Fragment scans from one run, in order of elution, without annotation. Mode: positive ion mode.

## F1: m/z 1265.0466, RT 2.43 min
524.6998(13)
540.9022(6)
551.7466(7)
562.8784(11)
588.9493(9)
622.0517(11)
641.0887(6)
643.9293(24)
644.0099(100)
644.1837(10)
644.9731(18)
645.0110(9)
645.0673(6)
645.8219(7)
646.0108(7)
647.0300(7)
828.6835(10)
852.1889(7)
879.7382(9)
1028.7021(7)
1125.6820(6)
1207.3727(5)
1216.0179(6)

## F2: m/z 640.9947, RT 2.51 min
185.9769(13)
205.0148(17)
250.8031(9)
330.9684(18)
331.9711(11)
372.9333(10)
394.0422(11)
396.9569(12)
415.2109(11)
430.7342(12)
455.9190(13)
455.9976(19)
456.0645(9)
457.9311(12)
468.9763(9)
476.1170(11)
498.0803(10)
500.0667(17)
518.0049(17)
519.1544(12)
537.9871(9)
539.9990(15)
540.0624(11)
555.9404(11)
559.9420(13)
562.0031(16)
580.1021(11)
581.2727(20)
582.0116(41)
599.9569(11)
601.9159(17)
601.9605(41)
602.0235(100)
602.2098(10)
604.0219(10)

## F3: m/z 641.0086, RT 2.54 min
278.0342(12)
280.9450(29)
292.9578(27)
300.0015(25)
323.0424(21)
345.2123(14)
346.9203(21)
371.9540(12)
384.2341(13)
402.9878(9)
416.9287(14)
428.9807(7)
453.9802(17)
455.9594(26)
499.9778(11)
525.9449(20)
538.0176(13)
540.0519(19)
545.9225(11)
552.3082(8)
562.0131(11)
581.9686(22)
582.0052(19)
582.0414(13)
583.0070(15)
583.0504(13)
595.2484(10)
602.0197(100)
603.0106(37)
604.0347(19)
614.1136(9)
641.0034(58)

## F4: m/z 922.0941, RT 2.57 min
207.9972(10)
229.0538(9)
256.8568(8)
266.8941(8)
280.0813(10)
292.8822(11)
301.0566(100)
301.1044(48)
302.0694(24)
302.1146(9)
303.0638(14)
304.1155(6)
413.0922(10)
436.9425(6)
454.1637(10)
483.9760(7)
495.9696(7)
510.9771(7)
519.8183(9)
527.0173(6)
562.9319(7)
624.7994(7)
633.6283(9)
643.9523(4)
653.9722(9)
685.3663(4)
688.9733(6)
696.0730(7)
696.8173(7)
697.0336(7)
717.8086(4)
726.9714(4)
772.9062(5)
773.9825(10)
829.2083(5)
834.8806(9)

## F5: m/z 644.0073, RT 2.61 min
140.0728(15)
170.9597(15)
227.9648(12)
228.0008(17)
248.9821(12)
268.9533(11)
303.8609(13)
331.9662(10)
352.9393(14)
373.9475(11)
376.8868(10)
394.9705(10)
439.9518(16)
453.9763(21)
455.9657(11)
456.0020(10)
456.1314(12)
535.8745(11)
540.0016(23)
541.0955(10)
557.9513(11)
561.9509(12)
562.0268(20)
562.0798(10)
581.9913(17)
583.0254(10)
583.1494(11)
602.0179(100)
602.8286(11)
603.0195(31)
619.9241(9)
620.0135(10)
623.9670(10)
631.0232(12)
637.9493(13)
639.9582(35)

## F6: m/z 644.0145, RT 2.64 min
125.9951(19)
180.9700(10)
207.9536(14)
207.9718(17)
248.9775(15)
254.9203(13)
276.9845(13)
299.9783(12)
300.9980(17)
308.8995(13)
325.0717(14)
371.9663(10)
390.7611(13)
393.9701(12)
411.9060(12)
447.1323(10)
455.9840(18)
479.9963(13)
496.1461(14)
501.9950(12)
539.9989(18)
542.9955(14)
561.9963(19)
575.9321(14)
582.0126(31)
583.0178(22)
598.9440(10)
602.0193(92)
603.0158(22)
617.9636(27)
619.9528(18)
622.0294(15)
637.9692(16)
639.9526(19)
640.9665(11)
644.0095(100)

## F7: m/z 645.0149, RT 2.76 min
188.9301(44)
222.9122(33)
271.9958(24)
309.3243(30)
320.3437(35)
370.8328(31)
440.9393(35)
481.0057(25)
501.9162(34)
505.1591(23)
534.8260(32)
537.9902(22)
538.0486(19)
555.8844(19)
581.2357(12)
582.0116(25)
583.8802(25)
601.6973(33)
601.9398(39)
602.0864(100)
603.0344(17)
603.1351(29)
640.8799(27)
641.2169(19)
645.0198(67)

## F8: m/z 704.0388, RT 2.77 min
336.9050(8)
381.0121(12)
391.1308(9)
404.9207(9)
413.2966(8)
429.0340(7)
438.7935(17)
492.1316(6)
496.9082(8)
531.1746(8)
567.0388(11)
582.0306(8)
583.0645(5)
588.7769(11)
601.9830(17)
602.0184(24)
603.0480(9)
621.9869(22)
622.0447(6)
632.3217(7)
639.8796(8)
644.0176(100)
644.0596(80)
644.1635(9)
644.9498(5)
644.9800(7)
645.0287(18)
645.0974(9)
645.8037(4)
645.9826(8)
646.0403(15)
652.1007(10)
668.8687(5)
685.8530(7)
686.0368(8)
686.9406(15)

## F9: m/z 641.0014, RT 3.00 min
240.0929(3)
243.0949(4)
279.9852(3)
317.9861(6)
346.1102(3)
398.8709(4)
435.9864(3)
455.0588(3)
455.9975(3)
460.9010(2)
467.8478(3)
476.7944(2)
499.9924(3)
510.9693(4)
515.9894(3)
517.5809(3)
517.9906(3)
523.0721(5)
537.9963(3)
538.0342(6)
560.1057(3)
562.0105(6)
582.0205(7)
583.0082(3)
602.0208(100)
603.0268(7)
603.9277(3)
604.0454(3)
619.9426(5)
623.0378(4)
631.8232(2)
637.9763(5)
640.9955(11)

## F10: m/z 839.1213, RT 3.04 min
217.0359(8)
218.0712(42)
218.1069(100)
218.1246(70)
219.0819(7)
219.1030(17)
220.1110(9)
220.1398(9)
220.9089(6)
238.0663(7)
313.1206(5)
320.9039(6)
422.0393(8)
429.7558(7)
471.4351(13)
601.9810(6)
602.0667(6)
622.0201(6)
627.7233(3)
641.0878(8)
643.9756(3)
644.0434(8)
698.0007(7)
782.8259(6)
798.9750(3)
803.9379(5)
837.1211(7)

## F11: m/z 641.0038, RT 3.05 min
120.9663(10)
191.9578(6)
220.9198(6)
288.9191(7)
298.9696(8)
310.9590(11)
312.0316(4)
331.9417(8)
352.9350(5)
356.9005(5)
380.9359(5)
390.9373(5)
393.9581(9)
414.9426(5)
417.0133(5)
472.8111(5)
477.9832(6)
499.9759(5)
508.0111(4)
519.9949(6)
521.9319(6)
539.9958(13)
571.0901(4)
581.9959(6)
601.9352(10)
602.0104(100)
603.0005(13)
603.9984(7)
621.9973(9)
624.1113(5)

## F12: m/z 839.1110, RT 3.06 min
130.9785(12)
217.1067(13)
218.0970(100)
218.1378(12)
218.1723(5)
219.0755(10)
219.1042(11)
220.1289(7)
220.9156(7)
233.9236(8)
356.1193(14)
376.9673(7)
424.9965(8)
491.0479(9)
530.9451(10)
572.0044(7)
601.9965(8)
602.0671(7)
608.9742(8)
622.0168(10)
624.0044(4)
642.5650(8)
644.0072(9)
644.9769(8)
678.0860(6)
713.9327(8)
794.7588(9)

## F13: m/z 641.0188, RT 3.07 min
320.9700(6)
329.9833(8)
342.9121(6)
349.7433(6)
351.9337(7)
371.9144(7)
400.9301(6)
455.9881(5)
484.0485(6)
517.9186(6)
518.0233(5)
519.0125(5)
519.9925(5)
537.9866(6)
540.0252(5)
541.9822(5)
564.7535(6)
581.9899(7)
582.0344(13)
602.0030(100)
602.9768(6)
603.0198(8)
620.0182(6)
630.9852(8)

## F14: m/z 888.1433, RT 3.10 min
224.0523(9)
267.0847(7)
267.1230(21)
344.7174(10)
363.0013(9)
499.0165(11)
614.6511(9)
622.0241(11)
644.0172(100)
644.6265(10)
644.7622(7)
645.0080(12)
651.0842(10)
670.2515(8)
673.7180(6)
729.0059(11)
742.2189(5)
746.5693(7)
798.0493(9)
835.1274(8)
837.7778(10)
843.2628(6)
857.9011(5)

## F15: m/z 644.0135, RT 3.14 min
195.8934(7)
204.9712(7)
246.8822(6)
246.9131(5)
261.1349(7)
270.9951(7)
278.9380(6)
290.0051(6)
313.9679(5)
351.9590(4)
371.9614(5)
410.8888(6)
430.7281(5)
460.9840(4)
471.0038(4)
479.0072(5)
501.9969(5)
510.8224(4)
518.0070(9)
522.0208(6)
538.0168(7)
540.0167(8)
554.7576(5)
555.1411(5)
562.0060(5)
575.9527(5)
582.0115(16)
595.9844(5)
597.9703(9)
602.0261(100)
603.0276(12)
617.9953(5)
619.9682(8)
620.9517(8)
639.9617(9)
644.0087(42)

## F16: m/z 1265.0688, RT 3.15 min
140.0730(9)
367.2022(5)
396.9611(7)
552.8275(4)
568.1432(12)
578.7662(5)
583.7330(5)
585.8526(5)
591.8084(7)
608.4836(17)
623.0102(5)
623.6677(8)
643.9933(100)
644.1840(9)
645.0051(22)
645.0439(7)
902.0007(7)
926.6907(8)
927.1595(7)
974.5936(6)
1050.9835(6)
1132.7997(6)

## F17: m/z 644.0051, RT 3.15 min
172.9940(9)
229.9971(10)
248.9779(17)
249.9818(13)
252.9926(15)
254.9174(14)
292.0065(14)
300.9743(19)
310.9806(17)
392.9669(11)
396.9471(10)
414.0025(12)
448.7623(10)
455.9877(14)
456.0420(19)
478.9623(9)
518.0140(10)
528.8705(11)
540.0099(16)
541.9995(11)
551.2855(10)
560.7635(10)
582.0235(40)
597.9540(13)
599.9570(14)
601.8859(10)
601.9468(12)
601.9930(100)
602.0340(59)
603.0178(28)
617.9742(23)
621.9867(11)
637.9637(11)
638.0058(11)
639.9836(22)
640.9653(18)

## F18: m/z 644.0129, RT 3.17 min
125.9896(15)
145.9905(9)
247.9651(10)
248.9779(8)
264.9193(9)
267.9318(9)
275.9458(11)
291.9431(16)
310.0098(11)
330.9401(9)
352.8304(12)
394.9772(12)
419.4486(9)
441.2595(10)
455.9873(8)
476.0034(8)
477.7948(13)
477.9608(12)
479.9650(11)
518.0013(18)
518.9764(8)
521.9924(8)
524.9013(8)
536.7726(8)
540.0232(14)
541.9756(9)
562.0054(14)
581.9852(12)
582.0289(10)
601.5767(11)
602.0292(100)
602.9515(13)
603.0232(54)
620.9609(9)
640.0044(8)
644.0150(87)

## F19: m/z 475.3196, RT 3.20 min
104.0126(96)
143.9989(99)
198.9229(74)
318.0200(86)
327.0908(100)
341.1252(64)
369.8616(73)
379.8176(70)
414.7921(74)
432.4153(97)

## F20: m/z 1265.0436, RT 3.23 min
226.9538(11)
433.8404(6)
470.8635(9)
534.6587(7)
551.9542(9)
576.6824(7)
578.8021(10)
584.6723(7)
601.8645(5)
607.9074(7)
613.1329(19)
621.9669(8)
622.0249(7)
643.6902(9)
643.7738(14)
643.8281(13)
643.8743(19)
643.9158(28)
644.0295(100)
645.0125(23)
645.8763(5)
646.0247(11)
713.9694(8)
809.8743(13)
904.7008(5)
925.3737(5)
1008.5925(7)
1044.7285(9)
1056.4529(12)
1075.7473(7)
1083.3164(7)
1107.3566(10)
1136.3855(9)
1170.1685(11)
1224.4381(5)

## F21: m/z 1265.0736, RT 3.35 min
177.0714(7)
229.0566(9)
518.8357(8)
561.3611(11)
581.1774(5)
622.0313(6)
625.0882(6)
641.4103(5)
643.8734(8)
643.9581(24)
644.0228(100)
644.8983(6)
644.9645(11)
645.0239(20)
646.0189(10)
648.8651(5)
689.0161(4)
823.6068(7)
845.0654(6)
863.5851(7)
1122.8070(4)

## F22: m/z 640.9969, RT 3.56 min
284.8253(6)
289.3600(6)
290.3505(6)
291.8857(4)
300.9879(5)
310.9915(4)
333.0478(3)
349.9444(3)
356.2312(3)
408.8262(5)
412.8951(3)
455.9731(5)
459.9879(5)
466.9625(5)
469.2384(4)
473.1615(3)
477.8307(4)
497.9946(4)
538.0129(4)
539.9814(7)
546.4398(4)
565.6832(3)
574.8628(3)
581.8228(3)
581.9251(3)
582.0347(6)
600.4238(3)
601.8631(7)
602.0311(100)
603.0296(14)
603.9369(6)
634.3631(3)

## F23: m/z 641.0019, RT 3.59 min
158.9970(6)
270.9784(8)
279.9548(7)
289.9956(6)
304.9503(8)
320.9099(6)
321.9872(8)
341.2367(9)
348.3930(8)
371.0220(5)
411.8307(6)
417.9851(6)
436.7666(6)
444.9875(6)
475.8788(6)
476.9663(6)
518.0429(6)
539.0106(12)
539.9985(18)
583.0651(6)
585.3541(5)
591.0067(8)
593.0705(7)
601.8417(9)
602.0284(100)
603.0339(25)
603.0912(5)
603.9874(6)
604.0240(8)
621.9008(8)
638.0176(9)

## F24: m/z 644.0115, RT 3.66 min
170.9706(14)
178.8942(14)
235.1229(8)
247.9291(9)
248.9796(9)
257.9708(13)
297.9930(11)
302.2068(8)
340.8361(8)
354.9283(8)
374.9992(11)
393.9494(10)
416.9769(11)
435.9833(9)
455.9861(10)
457.0017(9)
459.9847(9)
479.9806(11)
483.1532(9)
489.1335(8)
504.8846(11)
539.9398(10)
562.0098(23)
575.9583(9)
582.0079(15)
601.9446(18)
602.0256(100)
604.0579(9)
619.8660(12)
619.9497(13)
620.9523(8)
622.0270(14)
630.5499(8)
639.9756(20)
641.0325(11)
644.0097(70)

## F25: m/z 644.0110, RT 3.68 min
100.9448(15)
164.9449(12)
167.9763(12)
230.9697(9)
246.9947(10)
249.9606(13)
252.9467(12)
364.1887(10)
391.9785(13)
392.6842(12)
393.9202(11)
436.9868(11)
455.9826(11)
459.9804(18)
472.8007(10)
495.9299(11)
517.9871(10)
540.0041(14)
553.9025(9)
562.0012(23)
579.9278(13)
581.9778(13)
582.0253(34)
583.0054(9)
601.9112(20)
602.0118(100)
603.0048(24)
604.0239(17)
618.9567(14)
619.8906(12)
619.9625(12)
622.0054(11)
637.9642(29)
639.9905(21)
640.9915(15)
641.2921(11)

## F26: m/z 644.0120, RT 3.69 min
159.0071(7)
212.9348(6)
222.9223(6)
233.0322(7)
240.1311(7)
252.9380(7)
270.9074(12)
301.0003(6)
319.9973(10)
329.9669(6)
356.8046(6)
373.9155(9)
373.9717(9)
448.9551(7)
455.9749(9)
469.0099(10)
477.9828(6)
496.9962(5)
518.0204(6)
519.9855(8)
538.0204(6)
542.0212(7)
575.2065(8)
579.9758(7)
581.9020(7)
581.9461(6)
582.0707(6)
602.0231(100)
603.0245(13)
604.0460(6)
604.3243(6)
619.9459(8)
622.0276(8)
639.9637(12)
641.0366(6)
644.0153(61)

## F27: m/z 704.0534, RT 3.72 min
210.8471(11)
283.1390(10)
321.1624(7)
341.2383(6)
342.9899(6)
362.8650(6)
366.6881(9)
376.0058(9)
382.9313(6)
384.0144(7)
455.8042(4)
457.1886(6)
465.0112(10)
471.0051(4)
475.9586(4)
494.9437(6)
496.0503(6)
503.1109(6)
522.7970(5)
562.0192(7)
582.0131(6)
595.0858(7)
602.0217(16)
617.9619(5)
621.9912(6)
644.0175(100)
645.0070(10)

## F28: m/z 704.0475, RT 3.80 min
269.0114(16)
274.8775(9)
322.8969(14)
354.1497(13)
452.0101(15)
558.0313(13)
560.6267(6)
561.9772(9)
562.9788(9)
564.7449(10)
568.8544(14)
582.9978(7)
595.9326(6)
602.0038(44)
602.4064(8)
603.0219(6)
622.0242(15)
623.0332(6)
627.9049(10)
639.8420(5)
644.0043(100)
644.8903(9)
644.9938(15)
645.0320(16)
665.9677(9)
670.9775(8)
685.9345(6)
685.9816(13)
697.9722(12)
701.3934(6)

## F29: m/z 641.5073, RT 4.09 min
152.8934(6)
170.9713(7)
225.0411(4)
228.9091(6)
243.9421(10)
269.0429(6)
300.9221(5)
303.9726(5)
317.3820(10)
338.0793(5)
390.8640(6)
396.9886(5)
408.7357(7)
432.7943(5)
455.9840(5)
476.7226(5)
477.9868(9)
479.0280(4)
499.9980(5)
531.0679(5)
531.9026(6)
536.1040(5)
539.9979(4)
542.0201(5)
542.8881(5)
562.0102(12)
563.0084(5)
565.8408(6)
579.9244(8)
602.0182(100)
602.9821(10)
603.0257(18)
618.9609(6)
619.9570(6)
620.0027(6)
637.9854(8)

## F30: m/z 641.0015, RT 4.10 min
107.9716(5)
171.0204(3)
175.0433(4)
231.2423(5)
234.0046(4)
268.9823(5)
269.9650(6)
285.1612(4)
353.9543(5)
381.7558(4)
420.9799(3)
424.0377(5)
460.0906(4)
462.9604(3)
477.9893(3)
488.8288(4)
511.9594(4)
518.9951(3)
543.0074(3)
562.0046(8)
566.1503(3)
580.8970(4)
581.9668(7)
583.0188(3)
601.9476(5)
602.0194(100)
602.1368(7)
603.0213(22)
604.0117(5)
619.9657(5)
620.0390(4)
622.0110(4)
637.9728(3)
638.2797(5)
638.9692(4)

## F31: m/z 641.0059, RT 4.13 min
243.0978(8)
261.9957(8)
282.9424(5)
359.0518(6)
396.1405(10)
417.0549(4)
433.0389(7)
440.7570(4)
442.8834(6)
446.8274(6)
462.7517(8)
468.9059(6)
494.8715(6)
498.9759(7)
517.9991(5)
520.0775(9)
525.0805(9)
538.8003(6)
538.9059(6)
539.0895(6)
539.9963(12)
540.0765(8)
559.0035(8)
562.0139(4)
563.0123(9)
582.0997(6)
602.0212(100)
603.0254(14)
604.0438(5)
605.5811(4)
620.0613(6)
622.0436(6)

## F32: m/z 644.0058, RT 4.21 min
111.0753(25)
124.0030(19)
165.9326(11)
208.9526(17)
266.9459(11)
270.1390(23)
310.0149(12)
336.7791(21)
397.9489(14)
400.9488(16)
415.0077(11)
458.9902(11)
493.8051(14)
508.7816(13)
517.9831(14)
518.0170(16)
520.9914(12)
522.0801(14)
539.9919(17)
541.9937(11)
542.0552(11)
557.3001(19)
557.9797(13)
561.9912(20)
580.9719(12)
581.9950(19)
586.9077(12)
588.7700(17)
589.4517(12)
601.9991(38)
602.0400(44)
603.0379(27)
637.9604(13)
639.9752(19)
640.9045(12)
644.0083(100)

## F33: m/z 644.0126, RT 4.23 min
123.9965(10)
144.0697(18)
191.9475(9)
212.1285(15)
218.9257(13)
228.8644(13)
266.9438(10)
285.9532(12)
327.0110(11)
362.8189(8)
374.0948(12)
389.1548(9)
436.0057(13)
456.0073(10)
460.1898(8)
464.7387(9)
493.9237(9)
500.0014(9)
500.9820(11)
525.2976(11)
536.4565(10)
540.0091(15)
540.0408(14)
541.9835(9)
561.8466(9)
562.0201(17)
582.0131(18)
582.8896(14)
599.9476(9)
602.0359(78)
603.0336(9)
603.0905(10)
620.0035(9)
639.9443(8)
640.9968(9)
644.0169(100)

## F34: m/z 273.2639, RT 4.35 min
152.9735(15)
155.1270(14)
205.9478(17)
212.1824(100)
212.2426(11)
213.1840(32)
225.8908(13)

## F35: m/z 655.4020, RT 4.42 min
111.0727(19)
131.0662(13)
133.0628(14)
133.0832(100)
135.1351(15)
144.0756(27)
145.0764(17)
147.0920(12)
167.0729(26)
177.0401(19)
177.1135(63)
180.1246(13)
190.1096(17)
219.1147(15)
221.1402(10)
236.0500(16)
265.1683(17)
266.1892(20)
343.1401(19)
353.2219(13)
370.1911(10)
397.2407(11)
437.1835(10)
496.7268(8)
514.9734(16)
523.0826(27)
525.3107(10)
534.0573(9)
548.3357(12)
551.1605(10)
555.1262(14)
561.9788(9)
582.1954(20)
594.0193(12)
633.2426(14)
637.3406(11)

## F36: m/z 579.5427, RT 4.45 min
102.0691(24)
124.0707(16)
133.0852(80)
134.0744(9)
134.0922(7)
142.0907(13)
146.0931(11)
152.0546(8)
161.1163(11)
166.0913(26)
168.1066(11)
175.0952(17)
177.1107(100)
210.1136(9)
221.1380(33)
225.1129(9)
265.1666(15)
267.1450(10)
268.1097(9)
283.1735(8)
337.0984(11)
337.1696(7)
375.1873(7)
380.1786(8)
407.8652(8)
420.2173(7)
420.9013(8)
441.2280(7)
481.2686(21)
507.0960(7)
525.2787(10)
526.2892(8)
529.2883(10)
560.3200(9)

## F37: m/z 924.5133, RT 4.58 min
110.0697(8)
112.0478(8)
207.0810(9)
266.2096(8)
271.1703(7)
286.8705(9)
290.1277(7)
339.2589(7)
384.2904(6)
385.1907(7)
401.1107(6)
426.2166(15)
442.4468(7)
453.3234(7)
463.6809(9)
481.1894(6)
482.2046(6)
505.2103(7)
513.2527(8)
514.2411(10)
588.9501(8)
609.3727(6)
618.3614(15)
636.3803(37)
641.3064(9)
642.2961(6)
653.4048(16)
693.0365(6)
714.9518(6)
716.8275(6)
764.4479(16)
865.5034(9)
906.4592(8)
908.5322(9)
922.0007(6)
924.5175(100)

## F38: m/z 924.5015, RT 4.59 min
110.0722(10)
146.0889(11)
177.1057(23)
221.1151(12)
256.2058(10)
266.1169(22)
271.1525(10)
272.1286(12)
284.2161(12)
289.1504(12)
291.1396(11)
300.2029(15)
311.1297(10)
335.1470(14)
342.4228(13)
353.1545(19)
409.1801(11)
412.2390(11)
426.2167(13)
427.1785(11)
463.7329(11)
481.2072(13)
483.0544(10)
514.2441(12)
514.2693(16)
618.3685(27)
636.3725(24)
653.3563(14)
653.3955(13)
730.4357(12)
757.6396(10)
764.4056(22)
764.4534(10)
798.9164(11)
907.4987(16)
924.4971(100)

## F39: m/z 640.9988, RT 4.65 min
102.0682(14)
115.0725(9)
117.0871(9)
124.0805(10)
131.0676(7)
133.0848(100)
134.0889(8)
135.1196(10)
146.0903(8)
164.1013(7)
165.0863(9)
168.0985(8)
169.0841(7)
177.1091(84)
188.0985(12)
199.0886(5)
210.1181(8)
221.1333(11)
228.0975(7)
262.1235(6)
275.7668(10)
285.1298(5)
301.1299(6)
305.1578(5)
320.9915(5)
424.8133(6)
437.2356(8)
499.9974(5)
501.9195(5)
532.9893(6)
584.3228(8)
600.9958(5)
602.0168(52)
603.0172(7)
626.3432(5)
628.6603(5)

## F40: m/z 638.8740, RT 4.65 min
100.9420(13)
102.0736(17)
114.0932(10)
117.0855(14)
125.0925(14)
133.0815(100)
139.0836(9)
144.0772(10)
146.1012(12)
175.1062(12)
177.1071(27)
201.0983(10)
224.1653(9)
254.1592(12)
295.1938(8)
308.9632(11)
309.1781(13)
311.0006(10)
327.1877(8)
338.9836(16)
375.1797(8)
392.9627(10)
437.2488(9)
507.2710(8)
521.9849(8)
551.9128(11)
581.3355(9)
582.0400(13)
591.0158(7)
595.3351(8)
598.7338(9)
601.9097(11)
601.9710(15)
602.0287(49)
602.9984(26)
622.9814(10)

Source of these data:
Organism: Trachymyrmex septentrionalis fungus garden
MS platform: maXis
Run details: extract: dichloromethane-methanol 2:1; method: reverse phase C18, ESI positive, maXis Q-TOF; material: fungus garden; latitude and longitude as deposited: 34.92 N, 79.35 W
Title: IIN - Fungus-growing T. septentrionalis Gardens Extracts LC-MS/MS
